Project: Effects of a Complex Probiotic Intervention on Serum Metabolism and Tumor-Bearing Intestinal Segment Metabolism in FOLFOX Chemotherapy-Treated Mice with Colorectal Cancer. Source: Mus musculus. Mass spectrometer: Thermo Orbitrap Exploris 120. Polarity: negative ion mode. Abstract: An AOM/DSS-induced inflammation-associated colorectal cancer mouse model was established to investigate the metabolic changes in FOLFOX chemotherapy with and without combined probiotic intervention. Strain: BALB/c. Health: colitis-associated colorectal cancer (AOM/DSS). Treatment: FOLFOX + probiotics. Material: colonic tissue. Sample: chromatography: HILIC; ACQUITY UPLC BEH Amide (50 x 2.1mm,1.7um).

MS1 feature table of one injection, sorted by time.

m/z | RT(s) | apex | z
192.022 | 48 | 2.3e5 | -
94.029 | 48 | 2.2e5 | -
303.071 | 48 | 2.1e5 | -
690.315 | 48 | 1.9e5 | -
88.004 | 48 | 1.4e6 | -
389.089 | 48 | 7.5e5 | -
481.255 | 48 | 5.3e5 | -
359.188 | 48 | 3.3e5 | -
253.996 | 48 | 3.2e5 | -
643.240 | 49 | 1.4e6 | 1
660.267 | 49 | 9.6e5 | -
183.015 | 49 | 4.8e5 | -
280.029 | 49 | 3.0e5 | -
467.209 | 49 | 1.6e5 | -
605.188 | 50 | 1.8e6 | 1
87.045 | 50 | 1.7e6 | -
154.025 | 50 | 1.3e6 | -
465.284 | 50 | 9.5e5 | -
604.204 | 50 | 5.5e5 | -
135.066 | 50 | 2.7e5 | -
954.591 | 50 | 2.7e5 | -
405.263 | 50 | 2.4e5 | -
195.086 | 50 | 2.3e5 | -
426.029 | 50 | 1.9e5 | -
234.007 | 50 | 1.8e5 | -
703.327 | 50 | 8.0e5 | 1
234.033 | 50 | 6.9e5 | -
321.081 | 50 | 4.6e5 | -
956.604 | 50 | 3.3e5 | -
689.312 | 50 | 3.2e5 | -
287.015 | 50 | 2.8e5 | -
307.066 | 50 | 2.4e5 | -
210.016 | 50 | 2.2e5 | -
410.055 | 50 | 2.0e5 | -
759.323 | 51 | 1.8e6 | 1
290.944 | 51 | 1.6e6 | -
315.001 | 51 | 1.4e6 | 1
381.029 | 51 | 1.2e6 | 1
701.312 | 51 | 1.1e6 | 1
497.288 | 51 | 1.0e6 | -
83.025 | 51 | 8.8e5 | -
699.296 | 51 | 8.7e5 | 1
432.222 | 51 | 6.2e5 | -
417.051 | 51 | 5.5e5 | -
393.028 | 51 | 5.2e5 | -
668.302 | 51 | 4.8e5 | -
379.014 | 51 | 3.7e5 | -
339.038 | 51 | 3.5e5 | -
312.002 | 51 | 3.1e5 | -
954.531 | 51 | 2.5e5 | -
236.059 | 51 | 2.1e5 | -
287.005 | 51 | 2.0e5 | -
272.933 | 51 | 1.9e5 | -
304.028 | 51 | 1.9e5 | -
73.473 | 51 | 1.9e5 | -
166.014 | 51 | 1.8e5 | -
281.050 | 51 | 1.7e5 | -
480.279 | 51 | 1.5e5 | -
943.488 | 52 | 1.8e6 | -
389.057 | 52 | 1.5e6 | -
509.196 | 52 | 1.3e6 | 1
210.043 | 52 | 1.2e6 | -
198.028 | 52 | 1.1e6 | -
288.928 | 52 | 8.3e5 | -
556.218 | 52 | 7.6e5 | -
955.518 | 52 | 6.9e5 | -
691.260 | 52 | 5.4e5 | -
572.191 | 52 | 5.4e5 | -
71.696 | 52 | 5.4e5 | -
73.808 | 52 | 5.0e5 | -
331.053 | 52 | 4.8e5 | -
707.234 | 52 | 4.5e5 | -
671.301 | 52 | 4.4e5 | 1
583.196 | 52 | 3.6e5 | -
117.928 | 52 | 3.4e5 | -
121.999 | 52 | 3.2e5 | -
75.034 | 52 | 3.1e5 | -
82.954 | 52 | 2.7e5 | -
307.029 | 52 | 2.5e5 | -
251.040 | 52 | 2.3e5 | -
272.943 | 52 | 2.2e5 | -
297.982 | 52 | 2.2e5 | -
137.024 | 52 | 1.6e5 | -
173.118 | 52 | 1.6e6 | -
282.008 | 52 | 6.1e5 | -
124.971 | 52 | 5.1e5 | -
729.325 | 52 | 4.6e5 | -
433.025 | 52 | 4.1e5 | -
491.205 | 52 | 3.1e5 | -
561.252 | 52 | 2.9e5 | -
796.321 | 52 | 2.9e5 | -
341.053 | 52 | 2.7e5 | -
305.011 | 52 | 2.6e5 | -
138.970 | 52 | 2.5e5 | -
683.233 | 52 | 2.4e5 | -
270.945 | 52 | 2.3e5 | -
409.002 | 52 | 2.3e5 | -
197.046 | 52 | 2.1e5 | -
119.016 | 52 | 1.7e5 | -
272.025 | 52 | 1.6e5 | -
324.073 | 53 | 1.8e6 | 1
149.027 | 53 | 6.1e5 | -
355.065 | 53 | 3.9e5 | -
204.066 | 53 | 3.6e5 | -
455.209 | 53 | 2.0e5 | -
120.020 | 53 | 2.0e5 | -
190.050 | 53 | 1.7e5 | -
582.326 | 54 | 1.8e6 | -
583.307 | 54 | 1.3e6 | 1
487.271 | 54 | 8.7e5 | -
258.024 | 54 | 8.1e5 | -
339.092 | 54 | 7.1e5 | -
353.232 | 54 | 5.9e5 | -
320.072 | 54 | 4.8e5 | -
454.279 | 54 | 4.4e5 | -
473.286 | 54 | 4.0e5 | -
451.304 | 54 | 3.6e5 | -
603.253 | 54 | 3.1e5 | -
156.066 | 54 | 2.2e5 | -
340.069 | 54 | 1.9e5 | -
297.073 | 54 | 1.9e5 | -
431.092 | 54 | 1.8e5 | -
932.588 | 54 | 1.8e5 | -
376.305 | 54 | 1.4e6 | -
276.035 | 54 | 1.3e6 | -
257.077 | 54 | 1.0e6 | -
557.258 | 54 | 9.9e5 | 1
446.238 | 54 | 9.3e5 | 1
309.081 | 54 | 9.2e5 | -
275.051 | 54 | 7.4e5 | -
308.097 | 54 | 7.3e5 | -
291.071 | 54 | 3.9e5 | -
587.282 | 54 | 3.7e5 | -
541.336 | 54 | 3.4e5 | -
338.108 | 54 | 2.8e5 | -
72.993 | 54 | 2.4e5 | -
579.241 | 54 | 2.2e5 | -
339.057 | 54 | 1.9e5 | -
351.055 | 54 | 1.7e5 | -
354.082 | 54 | 1.5e5 | -
575.267 | 55 | 1.4e6 | 1
574.285 | 55 | 1.2e6 | -
323.087 | 55 | 5.6e5 | -
248.071 | 55 | 4.7e5 | -
271.075 | 55 | 4.7e5 | -
329.232 | 55 | 4.2e5 | -
196.985 | 55 | 3.0e5 | -
465.245 | 55 | 2.5e5 | -
679.269 | 55 | 1.9e5 | -
74.024 | 55 | 1.6e5 | -
72.009 | 56 | 2.7e5 | -
386.032 | 56 | 2.5e5 | -
248.972 | 56 | 2.3e5 | -
235.973 | 56 | 2.2e5 | -
481.220 | 56 | 2.0e5 | -
581.248 | 56 | 1.8e5 | -
402.007 | 56 | 1.7e5 | -
313.237 | 56 | 1.7e5 | -
363.216 | 56 | 4.4e5 | -
568.248 | 56 | 4.0e5 | -
369.006 | 56 | 3.5e5 | -
84.009 | 56 | 3.3e5 | -
584.222 | 56 | 3.1e5 | -
555.242 | 56 | 2.8e5 | -
145.050 | 56 | 2.0e5 | -
328.033 | 56 | 1.7e5 | -
247.082 | 56 | 1.6e5 | -
565.276 | 57 | 4.4e5 | -
142.020 | 57 | 2.5e5 | -
281.088 | 57 | 1.9e5 | -
576.229 | 57 | 1.7e5 | -
255.011 | 58 | 3.8e5 | -
143.071 | 58 | 1.8e5 | -
257.986 | 58 | 1.7e5 | -
426.211 | 58 | 1.6e5 | -
262.570 | 58 | 1.6e5 | -
275.012 | 58 | 1.5e5 | -
156.990 | 58 | 1.7e6 | -
113.024 | 58 | 1.3e6 | -
155.001 | 58 | 1.2e6 | -
131.034 | 58 | 1.1e6 | -
272.038 | 58 | 4.3e5 | -
323.061 | 58 | 3.9e5 | -
159.029 | 58 | 3.9e5 | -
270.985 | 58 | 1.9e5 | -
288.011 | 58 | 1.9e5 | -
203.022 | 58 | 1.8e5 | -
183.986 | 58 | 1.8e5 | -
199.959 | 58 | 1.6e5 | -
263.076 | 59 | 6.2e5 | 2
202.071 | 59 | 5.2e5 | -
413.056 | 59 | 4.2e5 | -
144.030 | 59 | 3.3e5 | -
340.087 | 59 | 2.9e5 | -
194.990 | 59 | 1.7e5 | -
90.027 | 59 | 1.7e5 | -
287.610 | 60 | 1.6e6 | 2
146.965 | 60 | 1.1e6 | -
201.025 | 60 | 1.1e6 | -
217.002 | 60 | 8.5e5 | -
